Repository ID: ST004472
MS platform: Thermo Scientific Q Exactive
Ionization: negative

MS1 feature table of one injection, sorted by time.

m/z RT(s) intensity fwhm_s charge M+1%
729.973 918 1.1e5 6 - -
638.947 918 1.0e5 6 - -
513.488 918 9.9e4 4 - -
365.031 918 8.4e4 3 - -
389.005 918 5.2e4 5 - -
307.997 918 3.6e5 7 - -
545.972 918 3.2e5 6 2 34
201.020 918 2.7e5 5 - -
504.970 918 2.1e5 6 - -
265.016 918 2.1e5 11 - -
688.973 918 1.9e5 4 - -
472.003 918 1.8e5 5 - -
576.972 918 1.5e5 3 - -
262.876 918 1.2e5 7 - -
483.965 918 1.1e5 2 - -
554.990 918 1.1e5 4 - -
672.970 918 1.0e5 6 - -
176.044 918 7.7e4 2 - -
598.954 919 3.1e5 7 - -
260.998 919 2.2e5 29 - -
352.212 919 1.8e5 10 - -
267.090 919 1.7e5 5 - -
442.992 919 1.7e5 6 - -
524.966 919 1.6e5 5 - -
265.074 919 1.4e5 6 - -
227.087 919 1.4e5 75 - -
451.982 919 9.3e4 7 - -
681.960 919 9.2e4 5 - -
97.026 919 9.1e4 2 - -
463.969 919 8.5e4 4 - -
137.036 919 7.4e4 13 - -
123.048 919 7.3e4 7 - -
120.016 919 4.4e5 6 1 8
225.994 919 3.9e5 10 - -
180.037 919 3.3e5 6 - -
167.065 919 2.6e5 127 - -
197.048 919 2.5e5 6 - -
137.027 919 1.9e5 4 - -
183.013 919 1.5e5 9 - -
186.038 919 1.4e5 6 - -
149.055 919 1.2e5 49 - -
156.998 919 1.2e5 5 - -
463.012 919 1.0e5 10 - -
263.149 919 8.5e4 5 - -
425.004 919 8.1e4 7 - -
236.065 920 4.0e5 10 - -
185.076 920 1.8e5 4 - -
375.178 920 1.4e5 5 - -
258.047 920 1.2e5 6 - -
343.001 920 1.1e5 6 - -
82.003 920 9.9e4 3 - -
494.969 920 9.2e4 9 - -
639.956 920 8.8e4 5 - -
720.950 920 8.8e4 6 - -
142.966 920 8.5e4 7 - -
340.050 920 6.7e4 6 - -
340.989 920 6.4e4 6 - -
166.983 920 3.6e5 6 - -
516.951 920 2.1e5 8 - -
118.051 920 2.1e5 16 - -
239.039 920 9.8e4 3 - -
221.154 920 8.0e4 2 - -
313.171 920 7.8e4 5 - -
168.066 920 7.3e4 7 - -
556.943 920 7.3e4 7 - -
508.963 920 7.0e4 3 - -
426.960 920 6.3e4 6 - -
248.997 920 6.1e4 3 - -
222.030 920 5.8e4 4 - -
704.918 920 5.3e4 8 - -
105.038 921 2.2e5 21 - -
434.948 921 1.7e5 13 - -
227.004 921 1.2e5 5 - -
215.015 921 1.0e5 6 - -
278.986 921 1.0e5 11 - -
330.988 921 7.2e4 9 - -
119.058 921 6.7e4 8 - -
196.073 921 5.5e4 5 - -
166.993 921 4.7e4 6 - -
196.994 922 4.5e5 6 - -
299.006 922 2.3e5 37 - -
283.028 922 1.3e5 35 - -
235.181 922 1.3e5 6 - -
99.037 922 1.2e5 17 - -
181.086 922 1.2e5 7 - -
129.092 922 1.1e5 41 - -
219.175 922 6.6e4 4 - -
130.060 922 6.6e4 7 - -
74.023 922 5.9e4 14 - -
131.090 922 5.6e4 68 - -
178.983 922 5.0e4 3 - -
141.041 922 2.2e5 5 - -
98.975 922 1.0e5 3 - -
262.878 922 6.8e4 3 - -
257.015 922 6.2e4 2 - -
147.946 923 3.4e5 37 - -
304.851 923 1.9e5 6 - -
149.944 923 1.5e5 11 - -
369.980 923 5.9e4 7 - -
197.993 923 5.2e4 5 - -
345.218 923 5.0e4 3 - -
140.992 923 1.6e5 7 - -
232.979 923 1.3e5 5 - -
103.956 923 8.9e4 9 - -
72.993 923 5.6e4 2 - -
140.910 923 5.4e4 5 - -
140.838 923 5.2e4 6 - -
138.987 923 5.1e4 4 - -
141.061 923 4.2e4 5 - -
141.036 924 2.3e5 9 - -
258.986 924 1.6e5 20 - -
242.994 924 1.3e5 5 - -
118.041 924 1.1e5 55 - -
293.999 924 8.2e4 7 - -
200.023 924 6.7e4 4 - -
344.958 924 5.2e4 8 - -
229.009 924 4.4e4 3 - -
141.057 924 4.1e4 7 - -
224.165 924 3.9e5 9 1 19
154.947 924 2.7e5 11 - -
235.953 924 1.9e5 9 - -
352.945 924 1.8e5 24 - -
76.970 924 1.7e5 7 - -
104.035 924 1.6e5 8 - -
278.000 924 1.5e5 5 - -
99.038 924 1.0e5 5 - -
313.931 924 9.7e4 3 - -
140.988 924 9.4e4 6 - -
355.977 924 7.5e4 2 - -
74.024 924 6.5e4 97 - -
105.955 924 5.8e4 4 - -
173.957 924 5.8e4 5 - -
232.924 924 5.2e4 2 - -
101.010 924 4.8e4 12 - -
118.030 924 4.3e4 6 - -
256.236 924 4.1e4 5 - -
135.045 925 1.1e5 19 - -
106.041 925 7.6e4 16 - -
126.950 925 6.5e4 11 - -
147.962 925 6.4e4 7 - -
244.993 926 5.5e4 5 - -
338.998 926 4.7e4 11 - -
119.947 926 4.1e4 3 - -
148.970 926 1.1e5 5 - -
239.039 926 9.8e4 7 - -
164.978 926 4.7e4 4 - -
132.923 927 7.2e4 9 - -
126.859 927 7.1e4 18 - -
141.235 927 6.2e4 8 - -
183.069 927 4.4e4 5 - -
73.029 927 3.6e5 3 - -
101.981 927 3.2e5 9 - -
136.052 927 4.7e4 103 - -
93.034 927 4.2e4 5 - -
89.024 928 3.4e5 14 - -
171.957 928 6.8e4 49 - -
96.976 928 1.6e5 15 - -
114.934 928 1.2e5 12 - -
135.971 928 1.0e5 10 - -
115.921 928 9.2e4 16 - -
188.939 928 8.2e4 31 - -
195.905 928 7.5e4 5 - -
181.088 928 6.0e4 3 - -
262.955 928 5.8e4 10 - -
117.928 929 2.5e5 5 - -
160.935 929 1.2e5 5 - -
159.939 929 8.6e4 6 - -
155.065 929 8.5e4 9 - -
313.171 929 6.9e4 16 - -
392.938 929 4.2e4 23 - -
540.912 929 4.1e4 5 - -
99.926 930 1.3e5 10 - -
283.264 930 8.2e4 53 - -
130.060 930 4.3e4 7 - -
96.009 930 4.1e4 4 - -
222.915 930 1.5e5 3 - -
118.927 930 6.7e4 8 - -
126.860 930 5.6e4 4 - -
203.869 930 5.2e4 70 - -
85.999 931 2.0e5 17 - -
76.970 931 1.5e5 9 - -
140.993 931 1.2e5 8 - -
155.027 931 4.3e4 16 - -
141.036 931 1.5e5 10 - -
205.867 931 5.2e4 57 - -
125.899 932 4.8e5 47 - -
140.998 932 1.4e5 10 - -
270.942 932 1.9e5 45 - -
130.060 932 4.1e4 3 - -
127.897 933 2.5e5 10 - -
158.989 933 8.1e4 41 - -
256.995 933 7.4e4 79 - -
82.003 933 4.7e4 3 - -
121.014 933 4.6e4 15 - -
134.973 934 5.4e4 27 - -
147.022 934 4.8e4 9 - -
178.972 934 4.2e4 9 - -
255.233 935 1.8e5 70 - -
186.103 935 1.2e5 47 - -
141.966 935 8.0e4 5 - -
98.975 935 7.4e4 9 - -
254.961 935 4.2e4 33 - -
100.985 936 1.3e5 38 - -
104.035 936 1.0e5 12 - -
144.045 936 4.1e4 14 - -
101.981 937 1.5e5 40 - -
162.960 937 1.1e5 37 - -
115.939 937 7.0e4 95 - -
400.868 937 4.6e4 32 - -
143.991 937 3.1e5 2 - -
188.905 937 7.3e4 45 - -
144.975 938 9.0e4 33 - -
155.065 938 7.4e4 3 - -
142.073 938 6.9e4 7 - -
458.909 939 4.4e4 28 - -
154.940 939 4.1e4 39 - -
155.065 940 6.4e4 2 - -
365.051 941 9.3e4 62 - -
141.000 941 5.9e4 9 - -
141.041 941 5.4e4 11 - -
367.046 941 4.3e4 38 - -
141.036 942 9.3e4 8 - -
141.004 942 1.3e5 4 - -
104.035 942 9.0e4 4 - -
140.998 943 9.8e4 5 - -
121.014 943 4.3e4 7 - -
248.973 944 7.0e4 165 - -
376.906 944 5.3e4 41 - -
127.897 944 2.4e5 61 - -
76.970 944 1.5e5 5 - -
155.065 944 7.8e4 19 - -
130.060 944 4.5e4 3 - -
146.909 945 6.2e4 32 - -
99.038 945 4.9e4 7 - -
146.909 947 4.2e4 4 - -
334.896 947 4.0e4 31 - -
310.935 950 9.5e4 41 - -
104.035 950 8.8e4 6 - -
77.015 950 4.8e4 7 - -
77.015 954 4.9e4 4 - -
143.991 954 2.8e5 70 - -
294.903 955 5.3e4 40 - -
228.931 956 7.7e4 52 - -
145.970 956 7.8e4 58 - -
211.882 958 6.7e4 35 - -
77.015 959 4.6e4 5 - -
147.023 959 6.2e4 22 - -
131.035 959 5.9e4 104 - -
270.003 960 2.3e5 94 - -
104.035 960 8.8e4 5 - -
104.035 962 7.8e4 6 - -
155.065 962 6.6e4 6 - -
162.893 963 4.4e4 32 - -
146.908 964 1.1e5 6 - -
96.960 965 1.1e5 65 - -
147.022 965 5.4e4 6 - -
141.070 967 4.2e5 2 1 4
215.837 967 3.6e5 59 - -
147.023 968 5.8e4 12 - -
104.035 969 7.3e4 4 - -
195.906 971 1.2e5 22 1 15
134.895 972 4.3e5 44 - -
136.892 972 1.3e5 42 - -
272.883 972 9.3e4 19 - -
192.911 972 4.6e4 19 - -
314.930 972 4.1e4 16 - -
104.035 973 6.8e4 4 - -
116.972 974 4.3e4 29 - -
217.836 975 1.5e5 97 - -
98.972 975 1.3e5 26 - -
135.895 975 5.1e4 38 - -
271.998 976 9.0e4 92 - -
313.931 976 7.4e4 25 - -
241.012 976 4.5e4 69 - -
141.070 976 3.4e5 7 - -
140.963 979 3.3e5 7 - -
140.964 980 2.6e5 2 - -
155.065 980 8.2e4 21 - -
125.900 982 4.6e5 38 - -
140.963 983 2.5e5 5 - -
239.040 983 1.6e5 24 - -
104.035 983 7.3e4 9 - -
77.015 984 5.3e4 85 - -
104.035 986 6.6e4 9 - -
140.963 989 2.2e5 8 - -
155.065 989 7.0e4 23 - -
141.070 990 2.0e5 9 - -
141.070 993 1.5e5 6 - -
104.035 995 7.2e4 15 - -
140.964 995 1.7e5 8 - -
146.908 996 6.6e4 6 - -
141.070 997 1.8e5 4 - -
141.070 1001 1.8e5 9 - -
154.940 1002 4.5e4 17 - -
272.883 1005 7.9e4 50 - -
147.022 1005 5.2e4 14 - -
155.063 1005 4.3e4 14 - -
140.964 1007 1.2e5 6 - -
146.910 1007 4.3e4 14 - -
154.941 1007 4.3e4 13 - -
141.070 1008 1.6e5 6 - -
156.998 1008 1.1e5 14 - -
148.970 1009 4.7e4 80 - -
282.958 1011 4.3e4 45 - -
155.065 1012 5.7e4 5 - -
141.070 1014 1.5e5 5 - -
147.022 1014 5.1e4 3 - -
211.882 1015 4.8e4 39 - -
104.035 1015 4.6e4 13 - -
141.070 1017 1.4e5 9 - -
147.023 1017 4.9e4 3 - -
155.065 1019 5.8e4 9 - -
141.070 1020 1.0e5 3 - -
173.957 1020 5.8e4 36 - -
76.970 1022 1.8e5 80 - -
260.976 1023 4.6e4 47 - -
156.998 1033 1.5e5 42 - -
141.070 1033 1.3e5 14 - -
173.176 1034 7.0e4 4 - -
155.065 1034 5.1e4 8 - -
232.924 1035 5.2e4 91 - -
140.964 1036 9.5e4 6 - -
154.941 1036 4.2e4 6 - -
173.031 1037 9.8e4 6 - -
195.086 1037 8.3e4 34 - -
173.957 1037 7.2e4 14 - -
155.065 1038 6.1e4 5 - -
255.107 1038 2.9e5 33 1 9
173.176 1039 1.2e5 11 - -
141.070 1039 1.2e5 11 - -
104.035 1039 4.5e4 7 - -
95.010 1039 4.3e4 34 - -
145.153 1042 1.8e5 5 - -
155.065 1042 7.1e4 2 - -
76.970 1042 2.1e5 66 - -
145.153 1043 1.9e5 6 - -
258.082 1043 8.7e4 34 - -
155.065 1045 8.4e4 10 - -
145.042 1046 2.3e5 5 - -
347.216 1046 6.5e4 24 - -
369.198 1046 6.0e4 26 - -
77.015 1046 4.9e4 14 - -
248.072 1046 4.4e4 58 - -
178.059 1046 4.2e4 36 - -
173.031 1046 1.3e5 11 - -
217.057 1046 9.1e4 35 - -
187.128 1046 7.8e4 27 - -
154.940 1046 5.7e4 12 - -
175.108 1046 4.4e4 26 - -
227.101 1047 3.4e5 32 - -
156.078 1047 2.3e5 32 1 8
146.095 1047 1.2e5 31 1 9
341.191 1047 7.8e4 26 1 16
236.100 1047 6.6e4 34 - -
230.075 1048 1.5e5 25 1 7
174.101 1048 1.4e5 32 1 9
241.086 1048 1.3e5 31 - -
104.035 1048 4.8e4 14 - -
94.951 1048 4.4e4 12 - -
196.994 1048 2.9e5 68 - -
319.063 1048 9.5e4 32 - -
173.177 1049 1.1e5 4 - -
141.071 1049 1.0e5 4 - -
185.090 1050 5.7e4 27 - -
145.154 1051 2.3e5 17 1 6
173.032 1052 6.3e4 4 - -
173.031 1053 1.1e5 10 - -
145.153 1054 8.5e4 4 - -
145.154 1056 1.5e5 10 - -
303.087 1056 4.1e4 32 - -
173.957 1058 6.7e4 14 - -
104.035 1058 4.5e4 16 - -
293.063 1059 6.3e4 59 - -
146.908 1059 4.3e4 22 - -
398.123 1059 4.6e4 45 - -
145.043 1061 1.9e5 6 - -
173.031 1061 8.3e4 9 - -
271.081 1061 6.3e4 58 - -
141.071 1063 6.1e4 5 - -
320.047 1064 1.6e5 68 - -
173.177 1064 4.9e4 5 - -
145.154 1067 1.4e5 4 - -
95.010 1067 4.2e4 27 - -
265.057 1069 7.3e4 57 - -
279.000 1069 6.2e4 96 - -
173.957 1070 6.6e4 35 - -
173.032 1070 5.5e4 8 - -
155.065 1071 4.3e4 17 - -
145.042 1073 8.2e4 3 - -
140.963 1075 6.7e4 4 - -
77.015 1075 4.5e4 6 - -
140.964 1077 8.9e4 13 - -
96.939 1077 5.3e4 4 - -
154.940 1077 5.3e4 13 - -
145.154 1078 8.7e4 4 - -
141.070 1078 8.0e4 4 - -
155.063 1078 5.1e4 18 - -
140.963 1080 6.5e4 4 - -
154.939 1080 4.2e4 4 - -
141.069 1081 6.3e4 3 - -
